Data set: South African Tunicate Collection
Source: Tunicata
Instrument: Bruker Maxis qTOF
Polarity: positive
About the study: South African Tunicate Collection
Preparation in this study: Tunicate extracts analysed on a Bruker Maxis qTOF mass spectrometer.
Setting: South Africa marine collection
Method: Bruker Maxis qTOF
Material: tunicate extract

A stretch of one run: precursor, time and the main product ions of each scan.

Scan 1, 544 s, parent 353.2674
- LARGE (over 40%): 338.342
- MEDIUM (10 to 40%): 353.267, 351.248, 331.303, 321.314
- SMALL (up to 10%): 339.351, 335.293, 332.305, 315.229, 314.293, 303.308, 301.197, 296.291, 295.279, 282.277, 245.188, 237.229, 230.858, 221.106, 217.103, 212.202, 163.145, 156.101, 132.077, 127.096, 125.131, 113.079, 107.086

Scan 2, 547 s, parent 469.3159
- LARGE (over 40%): 469.312, 237.222
- MEDIUM (10 to 40%): 467.354, 351.265, 350.252, 259.204
- SMALL (up to 10%): 467.305, 467.256, 451.239, 431.247, 378.279, 369.223, 361.268, 325.196, 303.700, 273.106, 271.200, 271.019, 255.232, 249.215, 231.166, 213.137, 184.074, 152.055, 141.051, 105.070

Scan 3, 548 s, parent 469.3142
- LARGE (over 40%): 469.311
- MEDIUM (10 to 40%): 237.220
- SMALL (up to 10%): 467.312, 466.360, 453.333, 448.071, 414.316, 312.248, 293.254, 273.228, 259.207, 251.248, 235.204, 231.179

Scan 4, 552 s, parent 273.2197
- LARGE (over 40%): 273.219
- MEDIUM (10 to 40%): 143.083, 133.104, 119.086
- SMALL (up to 10%): 271.270, 271.189, 257.189, 253.137, 231.139, 219.175, 215.178, 208.125, 203.181, 201.075, 189.124, 188.081, 185.131, 182.106, 180.180, 175.106, 173.133, 165.164, 159.122, 157.099, 149.098, 147.115, 145.108

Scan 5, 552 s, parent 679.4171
- LARGE (over 40%): 679.417
- MEDIUM (10 to 40%): 184.074
- SMALL (up to 10%): 677.558, 677.412, 672.718, 582.535, 554.358, 498.392, 491.397, 459.302, 417.285, 376.180, 372.261, 365.151, 337.104, 323.173, 319.222, 297.230, 267.117, 262.182, 223.099, 204.091

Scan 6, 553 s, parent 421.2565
- LARGE (over 40%): 421.256
- MEDIUM (10 to 40%): 153.055
- SMALL (up to 10%): 419.276, 415.313, 405.330, 403.310, 385.335, 365.206, 317.190, 309.133, 291.212, 283.187, 184.074, 171.137, 171.094, 171.064, 149.131, 133.096, 128.065, 125.065

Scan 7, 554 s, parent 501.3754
- LARGE (over 40%): 251.237
- MEDIUM (10 to 40%): 501.373, 252.240
- SMALL (up to 10%): 253.248, 237.223, 155.106, 137.132, 125.095

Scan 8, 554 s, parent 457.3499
- LARGE (over 40%): 457.348
- MEDIUM (10 to 40%): 251.237, 205.083
- SMALL (up to 10%): 455.424, 455.362, 442.329, 438.332, 435.867, 425.341, 421.305, 418.302, 409.272, 381.300, 365.288, 255.143, 237.220, 209.192, 209.146, 209.078, 205.109, 184.068, 111.116

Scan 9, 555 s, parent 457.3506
- LARGE (over 40%): 457.349, 251.238
- MEDIUM (10 to 40%): 455.312, 209.188
- SMALL (up to 10%): 441.340, 439.328, 436.382, 436.349, 427.307, 421.305, 421.241, 273.219, 252.241, 223.243, 217.094, 210.194, 209.155, 207.133, 175.073, 159.116, 152.056, 149.131, 143.145

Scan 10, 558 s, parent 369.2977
- LARGE (over 40%): 369.298
- SMALL (up to 10%): 367.336, 367.275, 367.248, 367.183, 359.283, 344.179, 336.262, 335.258, 333.241, 285.221, 251.235, 184.072, 180.155, 168.078, 145.098, 139.117, 124.999

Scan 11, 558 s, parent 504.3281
- LARGE (over 40%): 504.329, 251.237
- MEDIUM (10 to 40%): 502.314, 252.241
- SMALL (up to 10%): 502.378, 501.347, 444.320, 437.309, 405.319, 335.266, 273.219, 224.887, 181.161, 181.131, 170.108, 169.165, 163.049, 111.017

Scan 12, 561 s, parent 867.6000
- LARGE (over 40%): 867.602
- MEDIUM (10 to 40%): 184.074
- SMALL (up to 10%): 863.697, 858.978, 850.530, 841.157, 771.220, 701.882, 509.310, 447.307, 305.252, 292.028, 199.115, 193.093

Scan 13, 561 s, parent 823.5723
- LARGE (over 40%): 823.573, 184.073
- MEDIUM (10 to 40%): 821.671, 821.580, 185.082
- SMALL (up to 10%): 820.689, 820.592, 820.460, 819.586, 755.342, 637.505, 615.556, 575.519, 515.345, 504.345, 474.461, 447.381, 436.196, 419.295, 400.274, 386.278, 253.275, 204.087, 186.072, 168.184, 168.082, 125.004, 104.109

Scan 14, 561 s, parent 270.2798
- LARGE (over 40%): 270.281
- MEDIUM (10 to 40%): 268.236, 231.145
- SMALL (up to 10%): 251.243, 217.202, 195.174, 109.102, 107.083

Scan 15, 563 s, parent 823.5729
- LARGE (over 40%): 823.575, 184.074
- MEDIUM (10 to 40%): 821.678, 821.597, 185.078, 124.999
- SMALL (up to 10%): 821.484, 820.591, 820.437, 819.579, 775.385, 699.419, 674.923, 648.480, 638.527, 614.597, 536.315, 510.311, 501.010, 418.050, 337.113, 302.295, 119.091

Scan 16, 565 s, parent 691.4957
- LARGE (over 40%): 691.495
- MEDIUM (10 to 40%): 550.500, 184.076
- SMALL (up to 10%): 689.558, 689.413, 688.545, 688.408, 687.531, 662.448, 607.378, 549.489, 458.786, 439.299, 418.287, 408.158, 397.298, 391.267, 366.149, 365.143, 333.232, 325.269, 290.250, 251.234, 185.083, 168.066

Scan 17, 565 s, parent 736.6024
- LARGE (over 40%): 184.074, 168.079
- MEDIUM (10 to 40%): 736.604, 732.547
- SMALL (up to 10%): 734.578, 734.416, 734.270, 733.559, 732.480, 719.457, 667.403, 600.553, 563.498, 495.469, 458.245, 421.247, 418.300, 359.260, 337.107, 280.310, 264.272, 185.079, 184.104, 167.202, 150.066, 149.022

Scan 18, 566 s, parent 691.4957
- LARGE (over 40%): 691.496
- MEDIUM (10 to 40%): 549.485, 184.075
- SMALL (up to 10%): 689.430, 688.499, 688.424, 662.451, 656.445, 605.431, 569.379, 550.483, 511.451, 418.286, 381.300, 380.278, 379.285, 365.133, 348.269, 347.244, 302.300, 277.167, 237.211, 159.127, 152.059, 119.084

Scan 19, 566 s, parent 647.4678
- LARGE (over 40%): 647.473
- MEDIUM (10 to 40%): 184.073
- SMALL (up to 10%): 645.411, 630.492, 630.424, 622.228, 561.351, 560.402, 555.348, 508.445, 507.440, 492.795, 383.304, 339.278, 338.106, 337.102, 335.185, 333.282, 333.162, 311.250, 307.259, 276.154, 249.957, 143.062

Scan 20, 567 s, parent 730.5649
- LARGE (over 40%): 184.075
- MEDIUM (10 to 40%): 730.563, 186.075, 168.080
- SMALL (up to 10%): 728.567, 727.549, 713.544, 700.547, 590.502, 551.463, 550.521, 549.492, 421.240, 401.461, 378.357, 338.111, 337.098, 333.169, 327.188, 325.274, 185.082, 168.109, 150.073, 138.095, 133.079, 125.000

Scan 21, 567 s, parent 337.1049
- LARGE (over 40%): 337.106
- MEDIUM (10 to 40%): 335.262, 149.021
- SMALL (up to 10%): 335.295, 335.220, 335.182, 335.132, 326.238, 321.278, 319.299, 293.184, 253.280, 221.187, 208.124, 166.894, 133.101

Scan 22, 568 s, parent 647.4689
- LARGE (over 40%): 647.468
- SMALL (up to 10%): 645.495, 645.393, 644.525, 644.469, 630.447, 628.493, 628.391, 585.242, 573.489, 484.387, 432.772, 390.079, 357.210, 355.281, 354.742, 337.109, 335.183, 333.166, 333.118, 331.259, 327.226, 311.271, 310.238, 247.095, 184.075, 167.084, 142.948

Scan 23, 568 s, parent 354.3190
- LARGE (over 40%): 331.302
- MEDIUM (10 to 40%): 354.323, 349.318, 332.312, 313.297, 184.076, 113.074, 111.065
- SMALL (up to 10%): 337.249, 333.313, 314.293, 313.258, 296.278, 295.280, 293.241, 253.297, 239.052, 213.052, 141.110, 131.089, 127.090, 116.082, 112.061, 97.101, 95.035, 86.972

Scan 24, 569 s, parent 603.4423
- LARGE (over 40%): 603.442
- SMALL (up to 10%): 482.328, 479.796, 475.272, 447.272, 442.392, 377.201, 340.290, 339.251, 337.101, 334.175, 333.166, 311.256, 292.150, 270.149, 246.148, 239.093, 228.133, 184.076, 134.963

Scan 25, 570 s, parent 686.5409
- LARGE (over 40%): 686.545, 549.486, 333.168, 184.073, 168.079
- MEDIUM (10 to 40%): 684.549, 684.450, 683.404, 674.964, 669.517, 610.740, 547.514, 519.441, 438.288, 437.313, 371.290, 365.254, 310.276, 306.226, 265.167, 169.191, 161.103, 144.068, 135.047, 133.082

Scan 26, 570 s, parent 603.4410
- LARGE (over 40%): 603.442
- SMALL (up to 10%): 591.917, 584.446, 550.720, 509.440, 442.387, 431.213, 430.231, 398.243, 379.343, 292.153, 274.146, 247.127, 246.159, 238.147, 228.137, 208.108, 185.077, 184.073, 173.096, 170.087, 149.068, 134.089, 124.999, 117.074, 105.072, 103.054, 60.916

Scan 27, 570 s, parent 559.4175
- LARGE (over 40%): 559.418
- SMALL (up to 10%): 557.368, 557.282, 556.472, 554.235, 545.844, 539.447, 522.344, 464.297, 418.306, 398.357, 374.109, 335.291, 325.277, 311.263, 310.227, 251.237, 249.300, 184.070, 137.062

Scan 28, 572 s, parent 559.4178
- LARGE (over 40%): 559.418
- SMALL (up to 10%): 557.342, 550.827, 542.378, 488.816, 467.134, 398.365, 386.293, 374.102, 349.977, 333.174, 323.208, 311.262, 307.262, 301.053, 297.245, 268.004, 254.147, 233.111, 228.092, 224.067, 217.120, 207.034, 199.129, 191.106, 184.075, 173.085, 169.099

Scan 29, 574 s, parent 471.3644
- LARGE (over 40%): 471.365
- MEDIUM (10 to 40%): 147.120
- SMALL (up to 10%): 469.322, 455.351, 406.289, 253.150, 245.186, 237.224, 217.082, 184.073, 163.840, 147.009

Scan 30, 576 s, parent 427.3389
- LARGE (over 40%): 427.338
- MEDIUM (10 to 40%): 425.306, 287.205
- SMALL (up to 10%): 422.351, 399.326, 369.245, 369.206, 336.894, 327.331, 327.271, 318.163, 301.216, 237.169, 223.115, 222.114, 215.116, 204.108, 201.124, 194.119, 184.073, 173.020, 109.095, 97.102

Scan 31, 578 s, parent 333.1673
- LARGE (over 40%): 333.170, 303.232
- MEDIUM (10 to 40%): 331.263, 257.231, 191.107
- SMALL (up to 10%): 304.237, 275.243, 275.191, 240.274, 149.100, 149.058, 146.107, 95.082

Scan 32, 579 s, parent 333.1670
- LARGE (over 40%): 333.169
- MEDIUM (10 to 40%): 331.261, 303.231, 135.047, 95.088
- SMALL (up to 10%): 331.228, 331.182, 331.150, 207.210, 191.107, 163.070, 149.066, 145.100, 133.101, 123.116

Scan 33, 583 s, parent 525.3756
- LARGE (over 40%): 525.376
- MEDIUM (10 to 40%): 483.350, 124.998
- SMALL (up to 10%): 523.426, 523.338, 523.286, 522.435, 522.336, 510.413, 483.394, 439.323, 327.150, 301.250, 301.182, 288.235, 287.240, 273.214, 264.130, 249.114, 237.237, 184.072, 177.107

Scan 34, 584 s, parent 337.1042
- LARGE (over 40%): 337.105
- MEDIUM (10 to 40%): 335.246
- SMALL (up to 10%): 335.292, 335.183, 335.123, 334.317, 317.237, 307.265, 303.301, 289.253, 247.249, 151.113, 95.087

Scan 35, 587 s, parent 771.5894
- LARGE (over 40%): 184.074
- MEDIUM (10 to 40%): 769.589, 768.589, 591.576, 502.295, 185.076, 168.077
- SMALL (up to 10%): 771.594, 767.604, 753.583, 752.555, 635.905, 591.506, 590.506, 501.286, 500.281, 379.282, 378.284, 361.274, 322.276, 300.289, 290.245, 274.217, 181.157, 135.117, 125.000

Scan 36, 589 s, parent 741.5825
- LARGE (over 40%): 184.074
- MEDIUM (10 to 40%): 741.586, 385.236
- SMALL (up to 10%): 738.527, 726.523, 724.528, 703.422, 663.983, 631.750, 603.547, 600.549, 599.532, 597.514, 472.255, 413.267, 386.241, 381.297, 311.304, 284.268, 265.262, 203.143, 185.074, 168.076, 159.082, 121.100, 121.067

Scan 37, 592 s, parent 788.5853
- LARGE (over 40%): 184.074
- SMALL (up to 10%): 786.579, 785.610, 784.575, 770.571, 727.413, 608.372, 605.531, 600.542, 596.559, 558.488, 435.214, 430.281, 381.311, 302.296, 255.214, 186.087, 185.080, 146.983, 135.035, 131.083, 124.997, 113.080

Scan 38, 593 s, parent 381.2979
- LARGE (over 40%): 381.298
- SMALL (up to 10%): 373.948, 367.329, 363.305, 344.264, 341.113, 284.307, 199.146, 195.137, 185.082, 184.072, 133.103, 124.998, 107.088, 91.055

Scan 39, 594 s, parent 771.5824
- LARGE (over 40%): 184.075
- MEDIUM (10 to 40%): 769.591, 768.587, 753.568, 752.562, 590.513, 502.295
- SMALL (up to 10%): 767.603, 767.316, 754.574, 750.554, 608.539, 591.523, 573.511, 413.268, 407.313, 378.278, 361.274, 308.262, 291.252, 290.249, 278.249, 276.234, 273.226, 185.077, 168.080, 143.086, 124.999

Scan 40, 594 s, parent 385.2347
- LARGE (over 40%): 385.235
- MEDIUM (10 to 40%): 287.120, 184.072, 157.105, 124.996
- SMALL (up to 10%): 383.244, 368.330, 367.321, 365.332, 318.684, 313.275, 239.181, 227.187, 226.172, 194.041, 185.078

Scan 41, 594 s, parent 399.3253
- LARGE (over 40%): 399.328
- SMALL (up to 10%): 397.324, 397.282, 382.326, 381.316, 379.341, 379.313, 357.278, 265.268, 255.206, 223.157, 209.133, 197.125, 184.074, 175.113, 175.077, 173.089, 159.117, 157.103, 149.132, 145.099, 137.136, 123.115, 121.102, 95.103

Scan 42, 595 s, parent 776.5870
- LARGE (over 40%): 184.074
- SMALL (up to 10%): 774.566, 591.579, 381.294, 185.079, 168.075

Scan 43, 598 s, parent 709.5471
- LARGE (over 40%): 709.545, 184.074
- MEDIUM (10 to 40%): 706.545, 168.081
- SMALL (up to 10%): 707.584, 707.483, 705.509, 648.426, 610.310, 569.885, 413.339, 413.260, 353.307, 320.124, 276.124, 244.128, 185.076, 169.080, 146.060

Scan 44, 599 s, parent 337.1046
- LARGE (over 40%): 337.107
- SMALL (up to 10%): 335.299, 335.189, 317.276, 293.171, 277.044, 161.100, 97.102

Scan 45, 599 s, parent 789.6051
- LARGE (over 40%): 184.074
- SMALL (up to 10%): 757.584, 576.502, 185.078, 168.082

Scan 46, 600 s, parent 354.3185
- LARGE (over 40%): 331.303
- MEDIUM (10 to 40%): 354.315, 313.294, 295.288, 184.076, 131.092
- SMALL (up to 10%): 349.311, 347.808, 343.014, 334.346, 333.301, 315.291, 314.297, 311.226, 296.280, 289.251, 209.185, 201.173, 137.129, 135.118, 113.079, 103.040, 101.041, 99.059, 97.048, 51.972

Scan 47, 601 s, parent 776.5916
- LARGE (over 40%): 184.075
- MEDIUM (10 to 40%): 185.080
- SMALL (up to 10%): 776.586, 774.576, 637.514, 591.573, 168.081, 150.067, 124.999

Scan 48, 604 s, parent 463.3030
- LARGE (over 40%): 463.302
- SMALL (up to 10%): 461.304, 429.345, 429.291, 325.276, 113.071

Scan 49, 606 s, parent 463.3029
- LARGE (over 40%): 463.302
- SMALL (up to 10%): 461.301, 444.358, 393.949, 352.182, 351.182, 231.103, 228.206, 199.121, 184.071, 181.047, 157.064, 135.115, 121.103, 119.086, 119.049, 95.088

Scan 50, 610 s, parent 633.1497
- LARGE (over 40%): 633.150
- MEDIUM (10 to 40%): 631.395, 630.404, 373.105, 357.073, 301.061, 300.061, 293.170, 285.001, 248.128
- SMALL (up to 10%): 631.503, 629.856, 465.313, 447.966, 431.089, 374.091, 367.175, 356.073, 353.723, 335.271, 319.182, 294.175, 287.009, 282.053, 271.061, 227.042, 225.041, 218.986

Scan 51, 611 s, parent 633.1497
- LARGE (over 40%): 633.150
- MEDIUM (10 to 40%): 631.416, 545.389, 447.131, 373.097, 372.108, 371.099, 294.181, 293.174, 287.004, 225.064, 223.066, 184.074
- SMALL (up to 10%): 603.441, 413.268, 374.091, 358.069, 355.068, 322.139, 309.282, 301.062, 297.084, 248.138, 227.054, 224.066, 220.136, 194.126, 152.111
